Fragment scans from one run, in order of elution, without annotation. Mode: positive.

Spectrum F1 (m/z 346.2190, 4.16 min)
159.092 <5> 161.107 <6> 174.116 <44> 175.120 <6> 229.170 <6> 231.186 <15> 244.194 <58> 245.201 <100> 246.204 <19> 259.144 <4> 274.168 <38> 275.172 <9> 327.243 <4> 330.230 <13>

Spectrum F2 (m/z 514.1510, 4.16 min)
234.113 <11> 320.056 <7> 346.107 <8> 348.088 <30> 349.090 <7> 352.082 <41> 353.085 <8> 358.076 <6> 362.102 <8> 376.081 <23> 377.087 <7> 384.110 <11> 390.099 <21> 408.109 <7> 422.125 <100> 423.125 <27> 440.135 <7> 482.145 <39> 483.147 <11> 496.162 <76> 497.163 <25> 498.167 <6>

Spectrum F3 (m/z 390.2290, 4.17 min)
189.062 <6> 192.105 <16> 202.121 <7> 221.046 <11> 264.158 <7> 306.081 <7> 307.120 <6> 329.153 <7> 330.119 <8> 347.109 <12> 351.181 <10> 357.217 <19> 362.102 <42> 365.061 <12> 371.216 <7> 372.253 <100> 373.254 <41> 374.262 <14> 375.270 <9>

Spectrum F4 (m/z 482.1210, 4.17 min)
116.107 <16> 288.124 <16> 316.066 <16> 330.065 <17> 330.082 <18> 346.112 <30> 348.080 <52> 349.088 <20> 358.071 <25> 362.062 <19> 365.066 <15> 372.083 <14> 390.096 <41> 391.089 <24> 422.126 <100> 422.194 <14> 423.116 <34> 464.128 <67> 466.188 <35> 466.329 <16> 467.343 <18> 482.118 <15>

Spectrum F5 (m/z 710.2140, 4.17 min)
86.094 <3> 109.066 <4> 135.043 <4> 203.109 <4> 227.175 <4> 259.139 <4> 262.105 <3> 288.118 <8> 481.102 <6> 481.128 <4> 482.119 <5> 493.258 <4> 539.107 <6> 565.086 <5> 578.174 <3> 655.175 <4> 677.325 <3> 678.181 <12> 692.242 <3> 694.192 <4> 694.317 <3> 710.208 <100>

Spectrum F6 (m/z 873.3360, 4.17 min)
135.043 <46> 154.086 <100> 180.065 <71> 222.079 <38> 262.106 <64> 288.121 <59> 289.125 <26> 419.115 <24> 447.109 <29> 527.125 <26> 618.181 <24> 666.178 <30> 666.210 <26> 684.203 <87> 685.220 <32> 686.179 <31> 702.214 <57> 718.204 <24> 837.282 <36> 855.279 <53> 857.316 <40> 858.313 <37>

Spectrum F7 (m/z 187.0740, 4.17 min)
79.051 <7> 84.049 <7> 115.053 <11> 117.064 <6> 132.042 <9> 145.053 <6> 145.064 <10> 146.064 <6> 158.054 <8> 160.119 <6> 161.057 <12> 161.100 <6> 168.073 <6> 169.049 <6> 171.079 <13> 171.091 <6> 171.114 <6> 172.097 <16> 174.063 <10> 175.122 <10> 185.110 <8> 187.075 <100>

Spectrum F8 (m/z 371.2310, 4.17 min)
161.110 <1> 174.114 <14> 175.121 <2> 229.170 <5> 230.176 <1> 231.185 <3> 244.193 <98> 245.200 <52> 246.202 <6> 247.207 <1> 271.215 <1> 285.156 <4> 293.235 <1> 293.249 <4> 300.183 <100> 301.186 <22> 302.187 <2> 310.275 <3> 356.247 <3>

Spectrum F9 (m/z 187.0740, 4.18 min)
91.057 <69> 104.956 <49> 131.086 <42> 145.052 <55> 145.068 <44> 145.103 <42> 146.059 <45> 147.037 <33> 150.047 <100> 159.081 <62> 159.121 <60> 160.074 <98> 161.099 <42> 162.061 <43> 162.090 <52> 170.069 <70> 171.076 <61> 172.073 <37> 172.092 <50> 172.103 <55> 173.055 <47> 185.104 <35>

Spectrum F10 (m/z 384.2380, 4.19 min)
278.248 <47> 279.250 <13> 280.265 <9> 290.009 <13> 296.259 <31> 297.264 <9> 306.243 <8> 307.236 <6> 308.255 <10> 320.258 <100> 321.260 <26> 322.270 <8> 324.253 <16> 326.103 <6> 338.268 <17> 342.262 <8> 344.146 <13> 345.065 <41> 346.072 <19> 346.125 <20> 366.263 <44> 367.264 <10>

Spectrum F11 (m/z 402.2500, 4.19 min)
113.096 <4> 253.215 <6> 278.247 <20> 279.251 <4> 280.262 <16> 295.225 <6> 296.258 <29> 297.259 <5> 306.242 <11> 320.257 <12> 321.263 <3> 324.252 <21> 325.251 <6> 338.267 <8> 342.263 <39> 343.267 <9> 356.279 <10> 360.274 <5> 366.263 <6> 384.274 <100> 385.276 <26> 386.279 <4>

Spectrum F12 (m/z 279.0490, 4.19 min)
201.046 <100> 202.050 <10> 260.238 <10>

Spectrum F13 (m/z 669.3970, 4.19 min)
109.065 <54> 110.066 <8> 135.044 <16> 166.050 <23> 209.010 <10> 248.089 <15> 266.250 <9> 274.107 <100> 275.111 <21> 296.257 <11> 314.267 <21> 342.260 <21> 345.252 <9> 348.072 <18> 360.261 <13> 360.275 <38> 361.284 <8> 378.084 <10> 572.332 <24> 651.393 <9> 654.370 <14> 669.399 <23>

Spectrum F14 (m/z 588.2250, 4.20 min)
154.088 <32> 162.055 <27> 328.116 <27> 359.136 <39> 359.151 <43> 361.073 <28> 378.076 <31> 379.078 <28> 391.085 <26> 435.063 <26> 437.083 <32> 438.155 <50> 443.139 <43> 472.195 <55> 473.204 <26> 512.136 <32> 540.127 <44> 556.216 <100> 557.212 <48> 558.157 <30> 571.301 <71> 572.156 <52>

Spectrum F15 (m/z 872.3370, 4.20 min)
109.064 <64> 135.046 <49> 154.084 <90> 180.068 <57> 262.103 <67> 288.120 <100> 447.107 <35> 618.190 <39> 666.186 <40> 684.216 <48> 700.203 <39> 702.208 <65> 718.249 <34> 761.239 <38> 837.307 <32> 839.310 <36> 853.475 <32> 854.276 <34> 855.320 <37> 856.311 <43> 857.297 <58> 872.340 <36>

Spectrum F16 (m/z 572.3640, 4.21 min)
70.066 <25> 126.088 <18> 162.049 <23> 292.136 <17> 379.115 <17> 460.146 <18> 472.208 <18> 484.122 <19> 508.332 <18> 512.128 <44> 513.137 <18> 528.164 <17> 529.153 <44> 536.188 <21> 540.134 <37> 542.212 <20> 542.271 <17> 544.144 <19> 553.266 <19> 555.300 <37> 557.278 <23> 572.370 <100>

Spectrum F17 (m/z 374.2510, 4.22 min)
159.090 <5> 161.107 <4> 174.116 <42> 175.118 <6> 231.185 <10> 244.194 <31> 245.201 <100> 246.204 <23> 296.258 <7> 302.198 <25> 303.204 <6> 314.268 <5> 356.279 <14> 357.216 <5> 358.261 <12>

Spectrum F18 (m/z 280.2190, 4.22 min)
201.046 <100> 202.049 <15> 239.075 <9> 243.030 <15>

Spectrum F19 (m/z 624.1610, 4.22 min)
154.087 <35> 175.075 <24> 180.066 <26> 259.096 <22> 285.075 <26> 288.120 <23> 299.054 <28> 328.114 <22> 337.067 <33> 343.079 <29> 365.066 <39> 396.147 <24> 397.087 <26> 434.156 <39> 438.154 <44> 452.172 <26> 453.081 <100> 454.078 <44> 456.164 <67> 486.177 <22> 591.233 <36> 609.239 <50>

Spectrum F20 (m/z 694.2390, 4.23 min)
109.067 <5> 180.065 <5> 262.107 <5> 288.123 <4> 314.094 <3> 465.134 <12> 467.153 <3> 491.117 <5> 522.137 <4> 523.143 <16> 524.163 <5> 549.120 <6> 581.103 <5> 582.116 <4> 582.165 <3> 583.190 <4> 618.178 <5> 662.207 <9> 663.205 <4> 665.295 <4> 675.222 <3> 694.231 <100>

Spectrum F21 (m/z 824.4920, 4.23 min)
109.064 <33> 135.045 <50> 140.071 <32> 154.088 <43> 180.065 <31> 222.073 <31> 262.108 <56> 263.065 <25> 274.107 <32> 288.126 <70> 500.173 <26> 590.192 <36> 656.215 <26> 668.201 <22> 684.207 <26> 693.374 <37> 694.198 <30> 710.401 <100> 713.119 <38> 781.465 <40> 805.257 <23> 809.283 <37>

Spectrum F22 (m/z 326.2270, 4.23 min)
162.097 <21> 225.126 <20> 246.013 <18> 246.027 <22> 268.087 <16> 280.265 <56> 281.084 <20> 283.203 <17> 284.123 <17> 285.103 <25> 286.108 <24> 286.156 <22> 287.074 <18> 288.028 <23> 297.123 <30> 298.170 <17> 309.076 <100> 310.074 <18> 311.045 <16> 311.091 <23> 313.064 <18>

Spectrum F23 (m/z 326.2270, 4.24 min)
197.095 <15> 246.025 <39> 253.085 <15> 271.060 <16> 280.256 <15> 281.081 <14> 284.097 <22> 285.100 <52> 286.012 <19> 286.108 <26> 297.115 <22> 301.139 <21> 309.073 <100> 310.073 <17> 310.089 <17> 311.094 <27> 311.199 <16> 313.057 <14>

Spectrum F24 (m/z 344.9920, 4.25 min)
174.115 <14> 201.051 <14> 231.186 <19> 235.007 <21> 244.195 <34> 245.201 <54> 262.023 <11> 265.017 <88> 266.015 <13> 271.219 <8> 274.168 <26> 275.174 <8> 283.028 <15> 304.034 <20> 304.208 <8> 306.038 <100> 307.046 <16> 314.135 <24> 328.115 <8> 329.114 <10> 329.141 <7>

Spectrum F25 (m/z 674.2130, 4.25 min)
127.032 <13> 185.098 <81> 186.104 <35> 230.097 <19> 423.113 <22> 438.117 <17> 439.098 <15> 448.099 <22> 449.090 <27> 450.094 <13> 463.100 <16> 480.132 <33> 481.118 <11> 485.112 <24> 545.141 <18> 612.217 <15> 612.417 <16> 630.220 <15> 630.430 <100> 631.433 <46> 641.223 <13> 656.415 <12>

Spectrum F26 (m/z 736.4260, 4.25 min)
154.086 <2> 180.068 <4> 262.106 <2> 306.135 <2> 543.146 <2> 601.323 <15> 602.333 <4> 603.340 <2> 619.335 <51> 620.339 <21> 621.342 <4> 622.350 <2> 636.364 <100> 637.366 <44> 638.369 <8> 693.413 <30> 694.238 <2> 694.414 <10> 695.413 <3> 704.260 <2> 718.242 <2> 719.272 <2>

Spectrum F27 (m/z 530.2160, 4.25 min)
135.043 <34> 154.086 <26> 236.149 <18> 274.142 <17> 342.063 <17> 351.075 <20> 371.101 <22> 373.093 <20> 417.059 <41> 418.068 <26> 441.313 <28> 471.356 <34> 489.181 <18> 494.225 <17> 498.209 <71> 499.220 <38> 511.232 <26> 512.189 <24> 512.240 <22> 513.186 <17> 513.250 <34> 515.347 <100>

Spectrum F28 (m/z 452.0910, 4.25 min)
109.064 <8> 161.094 <6> 187.073 <5> 189.091 <6> 272.047 <28> 273.054 <7> 283.098 <5> 284.116 <15> 299.026 <8> 299.043 <6> 300.045 <100> 301.047 <24> 301.107 <7> 362.098 <7> 363.135 <8> 367.127 <6> 405.142 <6> 409.268 <6> 433.139 <13> 435.060 <6> 435.248 <12> 437.268 <14>

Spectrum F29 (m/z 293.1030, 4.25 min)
87.044 <11> 93.069 <3> 109.104 <3> 113.094 <4> 133.100 <4> 190.084 <3> 196.103 <3> 251.120 <3> 255.154 <3> 260.234 <4> 266.244 <2> 268.264 <9> 274.147 <3> 276.123 <38> 277.126 <9> 278.248 <100> 279.230 <5> 279.257 <5>

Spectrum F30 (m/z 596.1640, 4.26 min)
180.064 <56> 184.074 <46> 288.123 <58> 311.090 <46> 323.090 <50> 339.081 <48> 341.181 <68> 367.070 <47> 367.090 <47> 382.126 <45> 395.078 <86> 407.075 <49> 425.082 <70> 426.101 <55> 455.096 <50> 564.147 <51> 565.086 <48> 567.176 <65> 577.193 <44> 578.165 <79> 580.184 <49> 581.251 <100>

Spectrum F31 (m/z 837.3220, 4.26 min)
109.066 <37> 135.045 <51> 154.087 <36> 180.065 <48> 222.075 <22> 288.123 <100> 328.117 <21> 384.134 <27> 597.100 <22> 640.219 <33> 693.358 <25> 693.384 <39> 694.408 <29> 705.295 <30> 715.270 <22> 723.257 <33> 790.460 <39> 806.442 <22> 808.463 <41> 819.284 <21> 835.393 <22> 837.310 <58>

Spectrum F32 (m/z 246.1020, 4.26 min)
154.087 <100> 174.108 <17> 175.113 <16> 201.048 <19> 204.108 <15> 205.052 <16> 207.119 <22> 217.053 <20> 220.131 <18> 221.134 <22> 227.067 <21> 229.051 <15> 230.115 <21> 230.168 <32> 231.070 <27> 231.089 <29> 231.115 <20> 232.097 <20> 232.129 <24> 234.109 <19>

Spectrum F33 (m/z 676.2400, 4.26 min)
109.064 <35> 135.044 <50> 230.090 <33> 288.121 <55> 382.047 <27> 429.120 <29> 481.115 <33> 481.144 <26> 518.153 <28> 545.150 <45> 562.111 <30> 564.151 <40> 565.093 <28> 565.123 <37> 631.432 <100> 645.412 <53> 658.209 <31> 658.249 <34> 659.228 <29> 659.355 <28> 661.244 <36> 661.342 <26>

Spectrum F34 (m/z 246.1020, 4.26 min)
135.119 <27> 154.085 <87> 155.087 <20> 159.089 <25> 161.103 <31> 174.110 <100> 175.123 <25> 189.056 <21> 207.114 <51> 229.047 <73> 230.113 <54> 230.171 <32> 231.031 <25> 232.106 <25> 232.128 <27>

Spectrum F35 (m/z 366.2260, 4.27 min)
133.101 <5> 243.207 <8> 278.248 <82> 279.250 <16> 296.068 <3> 296.260 <14> 297.075 <7> 306.120 <5> 306.243 <12> 309.080 <4> 320.257 <100> 321.073 <6> 321.262 <19> 324.059 <6> 324.133 <5> 324.253 <16> 326.158 <4> 338.262 <4> 338.276 <4> 349.106 <3> 351.091 <4> 352.130 <6>

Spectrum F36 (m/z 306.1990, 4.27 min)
133.101 <17> 169.097 <12> 178.121 <13> 194.155 <32> 195.171 <11> 197.059 <12> 225.087 <13> 243.215 <12> 253.088 <21> 266.057 <11> 278.246 <100> 279.247 <12> 279.260 <14> 281.082 <17> 287.180 <10> 288.121 <13> 288.232 <53> 289.212 <14> 289.231 <16> 290.102 <19> 291.085 <17> 291.110 <16>

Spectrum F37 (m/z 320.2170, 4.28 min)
113.095 <3> 133.101 <4> 181.158 <3> 208.166 <3> 260.057 <3> 267.095 <3> 278.248 <100> 279.089 <4> 279.240 <5> 279.255 <3> 280.266 <20> 288.048 <7> 288.236 <3> 289.211 <3> 295.093 <4> 301.059 <3> 302.249 <3> 304.180 <3> 305.067 <2> 305.105 <2> 306.115 <5> 306.243 <43>

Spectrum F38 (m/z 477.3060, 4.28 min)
269.066 <100> 271.162 <23> 296.131 <22> 299.058 <24> 327.043 <21> 374.179 <25> 385.083 <26> 388.220 <26> 413.078 <25> 416.267 <24> 416.283 <28> 435.124 <23> 436.123 <22> 441.076 <44> 458.220 <24> 458.299 <27> 459.082 <62> 459.313 <47> 460.331 <21> 461.296 <29> 463.096 <30>

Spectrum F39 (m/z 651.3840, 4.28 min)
109.064 <43> 135.045 <23> 166.051 <28> 266.239 <16> 274.107 <66> 276.123 <24> 278.248 <27> 296.259 <90> 297.261 <17> 314.269 <73> 315.271 <18> 324.254 <35> 342.263 <100> 345.254 <52> 360.275 <98> 361.280 <22> 468.331 <28> 486.342 <34> 554.321 <45> 633.370 <32> 635.388 <27> 651.386 <81>

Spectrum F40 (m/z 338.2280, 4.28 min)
278.248 <66> 280.264 <7> 281.082 <6> 293.086 <6> 295.065 <7> 296.257 <100> 297.069 <8> 297.086 <6> 297.255 <7> 308.256 <63> 309.079 <9> 309.262 <7> 310.081 <10> 311.090 <9> 319.203 <6> 320.093 <10> 320.254 <24> 321.076 <13> 321.263 <16> 323.086 <17> 324.246 <11> 324.260 <14>

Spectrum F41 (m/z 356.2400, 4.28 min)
278.236 <14> 296.256 <100> 297.267 <21> 308.256 <11> 309.061 <10> 314.276 <11> 318.052 <11> 320.256 <10> 327.081 <11> 337.070 <11> 338.084 <17> 338.271 <68> 339.051 <12> 339.271 <14> 341.098 <11>

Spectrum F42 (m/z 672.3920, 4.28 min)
109.063 <3> 154.090 <2> 166.049 <4> 245.197 <2> 274.100 <2> 274.114 <3> 276.122 <2> 345.254 <23> 346.259 <4> 485.121 <2> 514.153 <3> 526.149 <2> 557.210 <2> 617.375 <3> 635.384 <3> 653.210 <4> 653.352 <2> 653.386 <6> 654.394 <5> 656.227 <2> 658.188 <2> 672.385 <100>

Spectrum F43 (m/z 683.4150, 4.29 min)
109.065 <47> 110.070 <5> 135.045 <4> 180.065 <14> 262.108 <10> 270.110 <4> 274.107 <12> 278.250 <5> 288.123 <100> 289.124 <18> 296.257 <16> 297.257 <5> 314.268 <22> 342.263 <21> 343.266 <5> 360.274 <38> 361.279 <8> 572.329 <4> 647.391 <7> 665.400 <10> 666.397 <5> 683.409 <15>

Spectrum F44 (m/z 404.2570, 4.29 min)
279.253 <43> 297.261 <58> 343.263 <44> 351.085 <33> 361.258 <32> 363.124 <53> 367.235 <77> 367.272 <38> 375.255 <29> 377.065 <31> 385.272 <100> 386.193 <38> 386.255 <40> 388.089 <31> 388.242 <34> 389.098 <47> 397.483 <29>

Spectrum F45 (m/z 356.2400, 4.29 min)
195.057 <21> 273.018 <28> 276.004 <30> 278.242 <22> 285.122 <23> 296.265 <35> 297.076 <25> 313.066 <41> 318.063 <100> 319.049 <22> 338.095 <32> 338.135 <24> 339.053 <52> 339.130 <24> 341.031 <23> 341.065 <25> 342.099 <21>

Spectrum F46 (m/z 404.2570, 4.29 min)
221.083 <45> 273.163 <44> 279.245 <48> 297.264 <48> 342.269 <39> 343.268 <100> 363.133 <42> 367.233 <65> 379.085 <48> 385.070 <45> 385.272 <41> 386.068 <42> 386.197 <63> 387.257 <39> 387.285 <45> 389.210 <48> 389.236 <47> 390.090 <43>

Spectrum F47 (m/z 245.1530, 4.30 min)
159.092 <13> 160.097 <2> 161.107 <6> 173.109 <2> 174.115 <47> 175.118 <7> 187.124 <7> 217.097 <1> 229.170 <100> 230.104 <1> 230.172 <21>

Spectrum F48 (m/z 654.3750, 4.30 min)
109.066 <2> 345.254 <42> 346.258 <9> 376.202 <2> 537.296 <26> 538.302 <9> 539.197 <3> 539.306 <9> 540.312 <2> 554.322 <75> 555.325 <22> 556.333 <16> 557.338 <4> 593.360 <5> 594.354 <2> 611.365 <6> 611.389 <2> 612.372 <4> 636.362 <14> 637.365 <7> 638.387 <3> 654.374 <100>

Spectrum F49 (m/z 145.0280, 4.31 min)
90.045 <35> 91.055 <100> 103.049 <40> 103.958 <32> 105.053 <41> 105.066 <58> 115.055 <50> 116.062 <32> 117.056 <90> 117.068 <34> 118.069 <66> 119.071 <35> 128.048 <47> 131.062 <86> 143.056 <97> 143.067 <88>

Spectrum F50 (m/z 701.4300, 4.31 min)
109.065 <55> 135.045 <26> 154.086 <11> 180.067 <15> 262.106 <15> 274.108 <21> 288.122 <100> 289.125 <19> 292.118 <10> 296.254 <12> 314.270 <26> 342.264 <31> 360.275 <74> 361.281 <13> 468.333 <9> 589.179 <17> 603.197 <14> 647.390 <8> 665.403 <12> 683.411 <30> 684.412 <17> 701.433 <9>

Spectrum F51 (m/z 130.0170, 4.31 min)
90.038 <47> 103.051 <25> 103.058 <100> 104.048 <48> 115.050 <43> 116.046 <44> 116.052 <20> 116.062 <29> 118.045 <27> 128.043 <17> 128.054 <84> 128.065 <78>

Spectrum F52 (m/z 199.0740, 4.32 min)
131.090 <14> 157.070 <17> 157.078 <33> 158.080 <13> 158.094 <9> 159.089 <90> 159.099 <38> 159.116 <8> 160.093 <12> 161.098 <10> 162.003 <8> 171.086 <12> 172.099 <25> 173.097 <18> 180.064 <50> 182.065 <10> 182.091 <9> 183.072 <17> 183.087 <17> 185.057 <9> 188.081 <8> 199.074 <100>

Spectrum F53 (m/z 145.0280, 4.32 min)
64.924 <7> 91.051 <43> 96.890 <9> 103.055 <26> 103.956 <100> 105.072 <22> 105.952 <10> 105.960 <32> 115.056 <19> 116.062 <13> 117.049 <11> 117.065 <22> 118.036 <23> 118.066 <48> 119.088 <15> 127.054 <81> 128.053 <36> 130.077 <27> 130.088 <30> 131.056 <19> 131.079 <36> 143.059 <49>

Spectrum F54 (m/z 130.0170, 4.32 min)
91.059 <100> 103.048 <63> 104.057 <27> 115.971 <14> 116.055 <34> 116.062 <8> 117.052 <33> 118.061 <43> 128.044 <11> 128.064 <68>

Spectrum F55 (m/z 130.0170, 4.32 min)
90.040 <12> 103.049 <21> 104.046 <20> 104.054 <5> 111.987 <5> 115.055 <14> 116.059 <12> 117.058 <6> 118.051 <11> 127.054 <4> 128.063 <100>

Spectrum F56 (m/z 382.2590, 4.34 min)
225.064 <6> 238.146 <3> 240.161 <4> 253.066 <10> 258.176 <6> 278.245 <9> 296.260 <7> 303.235 <3> 320.260 <11> 338.147 <10> 341.176 <6> 342.130 <100> 342.189 <3> 342.266 <4> 343.134 <22> 344.138 <5> 346.270 <7> 349.235 <5> 364.284 <31> 365.059 <3> 365.283 <7> 366.264 <7>

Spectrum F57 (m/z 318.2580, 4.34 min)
135.043 <18> 189.101 <14> 232.052 <11> 232.119 <13> 249.122 <100> 256.263 <100> 257.267 <12> 260.053 <35> 273.194 <24> 279.094 <21> 288.046 <29> 288.120 <19> 299.059 <10> 301.181 <15> 301.200 <21> 318.257 <41>

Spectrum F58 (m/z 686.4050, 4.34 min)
86.098 <4> 109.065 <4> 135.041 <3> 274.106 <3> 288.121 <10> 289.122 <3> 331.235 <3> 345.255 <17> 514.154 <4> 555.309 <10> 556.308 <3> 569.322 <10> 572.333 <18> 573.332 <7> 586.349 <20> 587.222 <3> 587.349 <12> 668.221 <3> 668.390 <16> 669.259 <3> 669.390 <8> 686.397 <100>

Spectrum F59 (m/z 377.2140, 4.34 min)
150.111 <3> 244.192 <8> 245.153 <3> 245.166 <8> 245.196 <21> 246.165 <3> 247.178 <4> 277.156 <4> 287.169 <3> 302.226 <14> 327.201 <8> 329.222 <5> 345.216 <100> 346.221 <26> 347.231 <66> 348.233 <16> 358.262 <8> 359.231 <19> 359.262 <3> 360.234 <6> 361.248 <19>

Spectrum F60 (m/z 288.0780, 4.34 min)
91.054 <4> 95.049 <10> 109.065 <4> 110.061 <7> 121.062 <5> 134.060 <3> 135.044 <7> 137.060 <10> 150.055 <4> 177.054 <100> 178.054 <25> 191.108 <3> 203.070 <6> 204.066 <5> 242.246 <21> 243.102 <11> 244.132 <12> 245.121 <10> 246.075 <5> 260.128 <17> 261.130 <4> 274.125 <5>

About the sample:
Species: Lecanicillium psalliotae
Acquired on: Xevo TQ MS
Strain: H35
Medium: brown rice
Project: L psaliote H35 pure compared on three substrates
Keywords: Hyperparasite fungi
Accession: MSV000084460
